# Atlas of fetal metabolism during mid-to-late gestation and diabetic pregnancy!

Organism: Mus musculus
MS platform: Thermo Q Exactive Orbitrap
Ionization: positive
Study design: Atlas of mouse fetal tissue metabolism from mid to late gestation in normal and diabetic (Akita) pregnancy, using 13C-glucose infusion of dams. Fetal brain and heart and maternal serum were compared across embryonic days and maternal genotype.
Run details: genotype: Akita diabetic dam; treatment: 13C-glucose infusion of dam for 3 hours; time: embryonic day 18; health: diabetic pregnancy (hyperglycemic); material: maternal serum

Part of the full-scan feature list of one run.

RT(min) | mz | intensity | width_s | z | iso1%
8.45 | 663.075 | 6.7e4 | 19 | - | -
8.45 | 172.071 | 6.1e4 | 19 | - | -
8.45 | 235.134 | 5.8e4 | 13 | - | -
8.45 | 215.094 | 5.4e4 | 91 | - | -
8.45 | 664.075 | 5.3e4 | 22 | - | -
8.45 | 371.995 | 4.9e4 | 13 | - | -
8.45 | 257.196 | 4.6e4 | 25 | - | -
8.45 | 699.022 | 4.6e4 | 16 | - | -
8.45 | 680.052 | 3.4e4 | 13 | - | -
8.45 | 318.128 | 2.9e4 | 16 | - | -
8.45 | 191.102 | 2.6e4 | 29 | - | -
8.51 | 212.062 | 1.1e5 | 50 | - | -
8.51 | 370.998 | 1.0e5 | 16 | - | -
8.51 | 168.029 | 8.7e4 | 16 | - | -
8.51 | 212.086 | 7.8e4 | 35 | - | -
8.51 | 332.155 | 5.0e4 | 13 | - | -
8.51 | 679.052 | 4.5e4 | 16 | - | -
8.51 | 343.122 | 3.5e4 | 19 | - | -
8.51 | 372.993 | 3.3e4 | 13 | - | -
8.51 | 125.071 | 3.0e4 | 51 | - | -
8.51 | 76.076 | 2.8e4 | 16 | - | -
8.51 | 206.066 | 2.7e4 | 32 | - | -
8.51 | 210.061 | 2.4e4 | 22 | - | -
8.51 | 251.069 | 2.4e4 | 25 | - | -
8.51 | 248.169 | 2.2e4 | 25 | - | -
8.51 | 129.066 | 1.9e4 | 25 | - | -
8.51 | 191.110 | 1.8e4 | 19 | - | -
8.56 | 109.076 | 2.3e5 | 22 | 1 | 13
8.56 | 326.126 | 1.3e5 | 16 | 1 | 30
8.56 | 263.013 | 1.1e5 | 16 | - | -
8.56 | 212.043 | 1.1e5 | 13 | - | -
8.56 | 231.097 | 7.2e4 | 19 | - | -
8.56 | 365.104 | 5.4e4 | 19 | - | -
8.56 | 332.146 | 3.8e4 | 13 | - | -
8.56 | 555.089 | 3.6e4 | 13 | - | -
8.56 | 126.087 | 2.1e4 | 13 | - | -
8.56 | 541.080 | 2.0e4 | 16 | - | -
8.61 | 331.053 | 1.8e5 | 35 | 1 | 14
8.61 | 122.027 | 1.8e5 | 66 | - | -
8.61 | 191.066 | 1.3e5 | 19 | - | -
8.61 | 175.082 | 1.1e5 | 19 | - | -
8.61 | 255.064 | 5.9e4 | 16 | - | -
8.61 | 315.229 | 4.7e4 | 23 | - | -
8.61 | 329.094 | 3.4e4 | 29 | - | -
8.61 | 523.070 | 3.1e4 | 25 | - | -
8.61 | 158.081 | 2.9e4 | 44 | - | -
8.61 | 264.053 | 2.5e4 | 16 | - | -
8.61 | 212.078 | 2.2e4 | 29 | - | -
8.61 | 181.090 | 2.0e4 | 25 | - | -
8.61 | 130.086 | 1.6e4 | 22 | - | -
8.67 | 371.186 | 1.9e5 | 26 | - | -
8.67 | 323.180 | 1.9e5 | 19 | 1 | 28
8.67 | 314.122 | 1.1e5 | 19 | - | -
8.67 | 122.081 | 8.5e4 | 57 | - | -
8.67 | 449.070 | 6.2e4 | 13 | - | -
8.67 | 329.200 | 6.0e4 | 13 | - | -
8.67 | 433.092 | 4.5e4 | 16 | - | -
8.67 | 136.097 | 4.0e4 | 19 | - | -
8.67 | 212.074 | 3.9e4 | 32 | - | -
8.67 | 685.198 | 3.8e4 | 13 | - | -
8.67 | 669.221 | 3.7e4 | 13 | - | -
8.67 | 177.087 | 3.5e4 | 44 | - | -
8.67 | 337.152 | 3.3e4 | 16 | - | -
8.67 | 212.116 | 3.2e4 | 29 | - | -
8.67 | 430.195 | 3.2e4 | 16 | - | -
8.67 | 374.193 | 2.7e4 | 26 | - | -
8.67 | 212.111 | 2.5e4 | 25 | - | -
8.67 | 255.008 | 2.4e4 | 13 | - | -
8.67 | 186.106 | 2.3e4 | 29 | - | -
8.67 | 126.066 | 2.2e4 | 13 | - | -
8.72 | 234.076 | 3.3e5 | 22 | - | -
8.72 | 263.087 | 2.4e5 | 23 | - | -
8.72 | 315.185 | 1.8e5 | 16 | - | -
8.72 | 261.186 | 1.5e5 | 26 | 2 | 27
8.72 | 315.157 | 1.2e5 | 35 | - | -
8.72 | 393.118 | 9.1e4 | 16 | - | -
8.72 | 376.141 | 8.8e4 | 16 | - | -
8.72 | 429.978 | 7.1e4 | 66 | - | -
8.72 | 250.050 | 5.7e4 | 23 | - | -
8.72 | 312.175 | 5.5e4 | 13 | - | -
8.72 | 315.059 | 5.3e4 | 23 | - | -
8.72 | 261.107 | 5.2e4 | 29 | - | -
8.72 | 285.069 | 5.1e4 | 13 | - | -
8.72 | 315.134 | 4.2e4 | 25 | - | -
8.72 | 157.080 | 4.1e4 | 38 | - | -
8.72 | 458.226 | 3.9e4 | 13 | - | -
8.72 | 136.042 | 3.1e4 | 44 | - | -
8.72 | 283.186 | 3.1e4 | 13 | - | -
8.77 | 400.144 | 3.5e5 | 16 | - | -
8.77 | 471.005 | 3.0e5 | 60 | 1 | 14
8.77 | 526.152 | 2.3e4 | 13 | - | -
8.83 | 276.155 | 2.9e5 | 16 | - | -
8.83 | 279.186 | 2.6e5 | 19 | 2 | 26
8.83 | 142.026 | 2.4e5 | 19 | - | -
8.83 | 262.103 | 1.4e5 | 16 | - | -
8.83 | 212.013 | 1.0e5 | 66 | - | -
8.83 | 223.092 | 7.3e4 | 23 | - | -
8.83 | 301.169 | 4.9e4 | 16 | - | -
8.83 | 296.152 | 4.8e4 | 16 | - | -
8.88 | 219.133 | 8.5e4 | 16 | - | -
8.88 | 289.175 | 6.2e4 | 38 | - | -
8.88 | 350.154 | 3.7e4 | 13 | - | -
8.94 | 293.168 | 9.9e4 | 31 | - | -
8.94 | 358.875 | 4.9e4 | 25 | - | -
8.94 | 214.154 | 3.7e4 | 13 | - | -
8.94 | 527.954 | 3.3e4 | 16 | - | -
8.99 | 438.841 | 1.7e5 | 19 | - | -
8.99 | 176.961 | 1.1e5 | 25 | - | -
8.99 | 336.892 | 1.0e5 | 22 | - | -
8.99 | 307.113 | 9.8e4 | 25 | - | -
8.99 | 90.092 | 9.5e4 | 28 | - | -
8.99 | 353.919 | 9.4e4 | 25 | - | -
8.99 | 400.900 | 6.8e4 | 13 | - | -
8.99 | 756.307 | 4.5e4 | 26 | - | -
8.99 | 120.966 | 4.5e4 | 13 | - | -
8.99 | 654.767 | 4.0e4 | 16 | - | -
8.99 | 744.932 | 3.8e4 | 25 | - | -
8.99 | 629.838 | 3.8e4 | 13 | - | -
8.99 | 512.859 | 3.6e4 | 16 | - | -
9.04 | 416.859 | 3.9e5 | 13 | - | -
9.04 | 433.886 | 3.1e5 | 19 | - | -
9.04 | 196.961 | 2.7e5 | 13 | - | -
9.04 | 198.097 | 1.5e5 | 19 | - | -
9.04 | 98.984 | 1.3e5 | 13 | - | -
9.04 | 531.862 | 1.0e5 | 16 | - | -
9.04 | 218.942 | 8.0e4 | 16 | - | -
9.04 | 528.837 | 7.2e4 | 16 | - | -
9.04 | 293.055 | 6.4e4 | 22 | - | -
9.04 | 624.974 | 6.0e4 | 28 | - | -
9.04 | 430.024 | 4.6e4 | 44 | - | -
9.04 | 193.988 | 3.9e4 | 19 | - | -
9.04 | 634.782 | 3.6e4 | 16 | - | -
9.04 | 754.740 | 3.6e4 | 22 | - | -
9.04 | 363.137 | 3.2e4 | 12 | - | -
9.09 | 293.048 | 3.4e5 | 28 | 1 | 15
9.09 | 414.883 | 3.3e5 | 22 | 1 | 11
9.09 | 360.128 | 1.9e5 | 19 | 1 | 30
9.09 | 102.054 | 1.5e5 | 59 | - | -
9.09 | 294.117 | 9.1e4 | 22 | - | -
9.15 | 293.226 | 3.6e5 | 25 | - | -
9.15 | 146.044 | 1.7e5 | 16 | - | -
9.15 | 256.927 | 8.9e4 | 28 | - | -
9.15 | 294.083 | 7.3e4 | 19 | - | -
9.15 | 608.996 | 6.8e4 | 34 | - | -
9.15 | 293.966 | 6.4e4 | 25 | - | -
9.15 | 335.200 | 4.4e4 | 31 | - | -
9.15 | 152.128 | 4.1e4 | 94 | - | -
9.15 | 160.096 | 3.0e4 | 66 | - | -
9.20 | 526.997 | 2.4e5 | 34 | 1 | 13
9.20 | 214.032 | 1.3e5 | 15 | - | -
9.20 | 92.071 | 9.2e4 | 25 | - | -
9.20 | 198.076 | 6.2e4 | 12 | - | -
9.20 | 728.954 | 5.3e4 | 12 | - | -
9.20 | 280.048 | 4.7e4 | 12 | - | -
9.20 | 736.488 | 4.6e4 | 38 | - | -
9.20 | 203.006 | 3.2e4 | 25 | - | -
9.20 | 434.990 | 3.1e4 | 22 | - | -
9.20 | 154.044 | 2.6e4 | 85 | - | -
9.25 | 74.097 | 3.0e5 | 22 | - | -
9.25 | 293.129 | 1.2e5 | 31 | - | -
9.25 | 131.118 | 5.9e4 | 22 | - | -
9.25 | 650.951 | 4.7e4 | 34 | - | -
9.30 | 429.020 | 3.4e5 | 50 | - | -
9.30 | 353.133 | 1.2e5 | 15 | - | -
9.30 | 142.948 | 3.1e4 | 19 | - | -
9.30 | 136.042 | 2.2e4 | 19 | - | -
9.35 | 116.107 | 4.1e4 | 19 | - | -
9.40 | 280.194 | 2.1e5 | 34 | 2 | 31
9.40 | 212.084 | 8.1e4 | 31 | - | -
9.40 | 205.154 | 7.4e4 | 19 | - | -
9.40 | 213.094 | 6.2e4 | 56 | - | -
9.40 | 451.002 | 5.6e4 | 22 | - | -
9.40 | 315.156 | 5.3e4 | 25 | - | -
9.40 | 533.002 | 4.1e4 | 12 | - | -
9.40 | 212.074 | 2.7e4 | 22 | - | -
9.40 | 102.055 | 2.6e4 | 15 | - | -
9.45 | 343.191 | 3.4e5 | 15 | - | -
9.45 | 295.149 | 2.7e5 | 18 | 1 | 29
9.45 | 315.184 | 2.6e5 | 18 | - | -
9.45 | 435.025 | 1.1e5 | 25 | 1 | 24
9.45 | 340.181 | 1.1e5 | 15 | - | -
9.45 | 312.174 | 9.1e4 | 18 | - | -
9.45 | 301.169 | 7.1e4 | 18 | - | -
9.45 | 291.155 | 3.5e4 | 12 | - | -
9.45 | 799.524 | 3.2e4 | 19 | - | -
9.45 | 164.091 | 2.4e4 | 16 | - | -
9.51 | 205.118 | 1.8e5 | 16 | - | -
9.51 | 743.080 | 1.2e5 | 25 | 1 | 42
9.51 | 104.078 | 1.1e5 | 19 | - | -
9.51 | 212.062 | 8.3e4 | 40 | - | -
9.51 | 291.129 | 7.5e4 | 12 | - | -
9.51 | 140.118 | 5.4e4 | 25 | - | -
9.51 | 219.174 | 4.2e4 | 94 | - | -
9.51 | 74.061 | 2.7e4 | 22 | - | -
9.56 | 337.048 | 1.9e5 | 28 | - | -
9.56 | 727.102 | 1.7e5 | 22 | 1 | 51
9.56 | 104.095 | 1.2e5 | 19 | - | -
9.56 | 256.164 | 1.1e5 | 193 | - | -
9.56 | 212.059 | 9.0e4 | 43 | - | -
9.56 | 212.177 | 7.9e4 | 69 | - | -
9.61 | 152.047 | 7.8e4 | 163 | - | -
9.61 | 353.025 | 6.6e4 | 25 | - | -
9.61 | 651.106 | 4.1e4 | 13 | - | -
9.61 | 179.131 | 3.8e4 | 19 | - | -
9.66 | 265.111 | 3.2e5 | 25 | - | -
9.66 | 944.185 | 4.6e4 | 12 | - | -
9.66 | 945.184 | 4.5e4 | 22 | - | -
9.66 | 228.122 | 3.1e4 | 28 | - | -
9.71 | 292.958 | 2.8e5 | 31 | - | -
9.71 | 293.170 | 1.7e5 | 28 | - | -
9.71 | 132.060 | 1.0e5 | 15 | - | -
9.76 | 354.039 | 3.0e5 | 22 | - | -
9.76 | 349.053 | 2.1e5 | 18 | - | -
9.76 | 355.009 | 1.6e5 | 18 | - | -
9.76 | 250.037 | 1.1e5 | 22 | - | -
9.76 | 132.058 | 9.8e4 | 19 | - | -
9.76 | 78.766 | 6.2e4 | 15 | - | -
9.81 | 132.061 | 2.7e5 | 12 | - | -
9.81 | 335.036 | 2.4e5 | 22 | - | -
9.81 | 350.013 | 1.7e5 | 15 | - | -
9.81 | 315.216 | 1.6e5 | 25 | - | -
9.81 | 73.524 | 1.5e5 | 15 | - | -
9.81 | 146.043 | 1.5e5 | 12 | - | -
9.81 | 315.002 | 1.4e5 | 31 | - | -
9.81 | 114.055 | 1.3e5 | 15 | - | -
9.81 | 326.216 | 1.3e5 | 25 | - | -
9.81 | 196.144 | 1.2e5 | 25 | - | -
9.81 | 428.984 | 1.1e5 | 15 | - | -
9.81 | 88.038 | 1.1e5 | 18 | - | -
9.81 | 922.214 | 7.4e4 | 15 | - | -
9.81 | 119.090 | 6.4e4 | 132 | - | -
9.81 | 86.059 | 5.1e4 | 19 | - | -
9.81 | 180.159 | 4.2e4 | 56 | - | -
9.81 | 70.064 | 4.2e4 | 16 | - | -
9.86 | 247.092 | 3.8e5 | 15 | - | -
9.86 | 378.986 | 2.2e5 | 21 | - | -
9.86 | 88.039 | 2.2e5 | 16 | - | -
9.86 | 304.160 | 1.8e5 | 13 | - | -
9.86 | 447.987 | 1.6e5 | 21 | - | -
9.86 | 371.074 | 1.4e5 | 28 | - | -
9.86 | 498.055 | 1.2e5 | 12 | - | -
9.86 | 937.193 | 1.0e5 | 19 | - | -
9.86 | 497.054 | 9.8e4 | 15 | - | -
9.86 | 276.195 | 8.8e4 | 193 | - | -
9.91 | 899.245 | 4.0e5 | 19 | 1 | 51
9.91 | 276.155 | 3.2e5 | 16 | - | -
9.91 | 192.112 | 2.0e5 | 35 | - | -
9.91 | 346.008 | 1.3e5 | 35 | - | -
9.91 | 499.057 | 1.3e5 | 21 | - | -
9.91 | 101.046 | 4.4e4 | 12 | - | -
9.97 | 293.027 | 3.8e5 | 25 | - | -
9.97 | 293.064 | 2.8e5 | 31 | - | -
9.97 | 504.183 | 2.3e5 | 22 | - | -
10.02 | 234.180 | 9.7e4 | 23 | - | -
10.02 | 204.147 | 6.3e4 | 13 | - | -
10.02 | 332.056 | 5.3e4 | 13 | - | -
10.02 | 240.142 | 4.0e4 | 66 | - | -
10.02 | 230.139 | 3.7e4 | 69 | - | -
10.02 | 78.769 | 2.6e4 | 13 | - | -
10.08 | 192.050 | 8.5e4 | 13 | - | -
10.08 | 337.061 | 6.9e4 | 13 | - | -
10.08 | 353.025 | 4.9e4 | 17 | - | -
10.08 | 315.157 | 4.2e4 | 17 | - | -
10.08 | 414.045 | 3.2e4 | 10 | - | -
10.08 | 203.227 | 2.8e4 | 13 | - | -
10.08 | 162.076 | 2.6e4 | 60 | - | -
10.13 | 309.165 | 1.0e5 | 23 | 1 | 19
10.13 | 147.076 | 8.5e4 | 53 | - | -
10.13 | 527.955 | 6.8e4 | 17 | - | -
10.13 | 337.123 | 5.3e4 | 13 | - | -
10.13 | 435.024 | 3.8e4 | 10 | - | -
10.13 | 90.055 | 2.6e4 | 90 | - | -
10.13 | 625.931 | 2.2e4 | 13 | - | -
10.13 | 252.144 | 1.6e4 | 60 | - | -
10.19 | 142.948 | 1.5e5 | 13 | - | -
10.19 | 238.037 | 1.0e5 | 13 | - | -
10.19 | 163.053 | 4.8e4 | 56 | - | -
10.19 | 205.154 | 4.7e4 | 17 | - | -
10.19 | 212.010 | 2.9e4 | 17 | - | -
10.19 | 193.094 | 2.3e4 | 14 | - | -
10.19 | 194.200 | 1.6e4 | 27 | - | -
10.19 | 311.199 | 1.4e4 | 20 | - | -
10.19 | 172.096 | 1.4e4 | 60 | - | -
10.19 | 83.086 | 1.3e4 | 24 | - | -
10.19 | 101.071 | 1.0e4 | 60 | - | -
10.19 | 195.126 | 9.9e3 | 20 | - | -
10.19 | 244.190 | 9.6e3 | 112 | - | -
10.19 | 150.112 | 9.4e3 | 57 | - | -
10.24 | 234.076 | 2.0e5 | 20 | - | -
10.24 | 613.157 | 1.3e5 | 14 | - | -
10.24 | 194.066 | 1.2e5 | 20 | - | -
10.24 | 177.039 | 7.0e4 | 20 | - | -
10.24 | 176.118 | 4.6e4 | 37 | - | -
10.24 | 199.021 | 3.5e4 | 14 | - | -
10.24 | 135.066 | 2.0e4 | 385 | - | -
10.24 | 228.195 | 1.8e4 | 63 | - | -
10.24 | 194.098 | 1.7e4 | 24 | - | -
10.24 | 90.092 | 1.2e4 | 60 | - | -
10.24 | 434.990 | 9.1e3 | 14 | - | -
10.30 | 367.133 | 3.4e5 | 14 | 1 | 13
10.30 | 112.087 | 8.7e4 | 47 | - | -
10.30 | 198.943 | 7.8e4 | 17 | - | -
10.30 | 291.048 | 2.9e4 | 17 | - | -
10.30 | 164.920 | 2.2e4 | 14 | - | -
10.30 | 278.909 | 1.6e4 | 20 | - | -
10.30 | 100.085 | 1.2e4 | 20 | - | -
10.30 | 207.124 | 7.8e3 | 17 | - | -
10.30 | 136.061 | 7.7e3 | 27 | - | -
10.36 | 142.938 | 1.5e5 | 30 | - | -
10.36 | 257.932 | 1.1e5 | 24 | - | -
10.36 | 370.097 | 7.9e4 | 17 | - | -
10.36 | 429.010 | 5.3e4 | 20 | - | -
10.36 | 262.887 | 4.1e4 | 27 | - | -
10.36 | 240.905 | 3.4e4 | 20 | - | -
10.36 | 158.912 | 3.1e4 | 27 | - | -
10.36 | 183.965 | 2.7e4 | 24 | - | -
10.36 | 213.136 | 2.4e4 | 31 | - | -
10.36 | 201.159 | 1.9e4 | 50 | - | -
10.36 | 173.092 | 1.3e4 | 112 | - | -
10.36 | 100.123 | 1.1e4 | 17 | - | -
10.36 | 202.957 | 1.0e4 | 17 | - | -
10.36 | 160.133 | 9.2e3 | 112 | - | -
10.36 | 184.133 | 7.8e3 | 24 | - | -
10.41 | 137.983 | 2.6e5 | 24 | - | -
10.41 | 176.961 | 1.1e5 | 37 | - | -
10.41 | 103.087 | 7.1e4 | 24 | - | -
10.41 | 235.950 | 6.0e4 | 24 | - | -
10.41 | 254.972 | 3.0e4 | 17 | - | -
10.41 | 256.927 | 2.9e4 | 24 | - | -
10.41 | 413.032 | 2.6e4 | 20 | - | -
10.41 | 306.026 | 2.4e4 | 17 | - | -
10.41 | 293.029 | 2.0e4 | 27 | - | -
10.41 | 487.919 | 1.9e4 | 17 | - | -
10.41 | 625.912 | 1.7e4 | 17 | - | -
10.41 | 139.979 | 1.3e4 | 17 | - | -
10.41 | 191.033 | 1.3e4 | 17 | - | -
10.41 | 217.987 | 1.2e4 | 17 | - | -
10.41 | 294.154 | 9.7e3 | 17 | - | -
10.41 | 153.091 | 8.3e3 | 34 | - | -
10.41 | 200.183 | 7.9e3 | 27 | - | -
10.41 | 290.071 | 7.3e3 | 20 | - | -
10.47 | 252.976 | 3.1e5 | 20 | - | -
10.47 | 363.014 | 1.5e5 | 17 | - | -
10.47 | 593.001 | 1.3e5 | 13 | - | -
10.47 | 270.180 | 1.2e5 | 27 | 1 | 13
10.47 | 230.994 | 1.1e5 | 17 | - | -
10.47 | 478.008 | 9.5e4 | 13 | - | -
10.47 | 707.995 | 9.1e4 | 13 | - | -
10.47 | 229.154 | 8.8e4 | 43 | 1 | 13
10.47 | 367.970 | 8.6e4 | 17 | - | -
10.47 | 250.017 | 6.8e4 | 17 | - | -
10.47 | 597.957 | 6.1e4 | 17 | - | -
10.47 | 482.963 | 5.9e4 | 17 | - | -
10.47 | 942.938 | 5.1e4 | 13 | - | -
10.47 | 712.951 | 4.9e4 | 13 | - | -
10.47 | 293.225 | 4.5e4 | 10 | - | -
10.47 | 827.943 | 2.8e4 | 13 | - | -
10.47 | 388.045 | 2.6e4 | 34 | - | -
10.47 | 135.023 | 2.3e4 | 13 | - | -
10.47 | 179.009 | 2.2e4 | 17 | - | -
10.47 | 460.991 | 2.1e4 | 13 | - | -
10.47 | 717.905 | 1.6e4 | 13 | - | -
10.47 | 509.171 | 1.4e4 | 23 | - | -
10.47 | 116.011 | 1.1e4 | 13 | - | -
10.52 | 153.957 | 4.0e4 | 20 | - | -
10.52 | 469.033 | 2.3e4 | 17 | - | -
10.52 | 268.950 | 2.2e4 | 17 | - | -
10.52 | 120.956 | 2.0e4 | 17 | - | -
10.52 | 947.890 | 1.9e4 | 13 | - | -
10.52 | 602.912 | 1.8e4 | 17 | - | -
10.52 | 212.081 | 1.3e4 | 17 | - | -
10.52 | 226.118 | 1.2e4 | 20 | - | -
10.52 | 238.179 | 8.8e3 | 24 | - | -
10.52 | 183.101 | 7.5e3 | 24 | - | -
10.58 | 192.050 | 1.2e5 | 13 | 1 | 19
10.58 | 371.019 | 7.1e4 | 44 | 1 | 14
10.58 | 193.988 | 5.0e4 | 34 | - | -
10.58 | 209.149 | 2.3e4 | 27 | - | -
10.58 | 278.861 | 1.6e4 | 20 | - | -
10.58 | 215.138 | 1.4e4 | 26 | - | -
10.58 | 369.023 | 7.9e3 | 17 | - | -
10.64 | 376.122 | 3.3e4 | 17 | - | -
10.64 | 351.102 | 3.3e4 | 16 | - | -
10.64 | 205.129 | 2.6e4 | 17 | - | -
10.64 | 189.123 | 1.0e4 | 74 | - | -
10.69 | 334.964 | 1.0e5 | 13 | - | -
10.69 | 164.128 | 5.7e4 | 23 | - | -
10.69 | 244.117 | 1.2e4 | 47 | - | -
10.69 | 190.156 | 1.1e4 | 13 | - | -
10.69 | 192.167 | 1.0e4 | 109 | - | -
10.69 | 115.075 | 8.9e3 | 53 | - | -
10.75 | 268.065 | 3.3e5 | 16 | 1 | 22
10.75 | 175.023 | 2.2e5 | 16 | 1 | 22
10.75 | 122.027 | 1.5e5 | 63 | - | -
10.75 | 139.002 | 1.4e5 | 16 | - | -
10.75 | 308.090 | 1.4e5 | 56 | - | -
10.75 | 129.018 | 1.2e5 | 16 | 1 | 15
10.75 | 296.097 | 7.4e4 | 16 | - | -
10.75 | 314.053 | 7.3e4 | 16 | - | -
10.75 | 175.144 | 7.2e4 | 16 | - | -
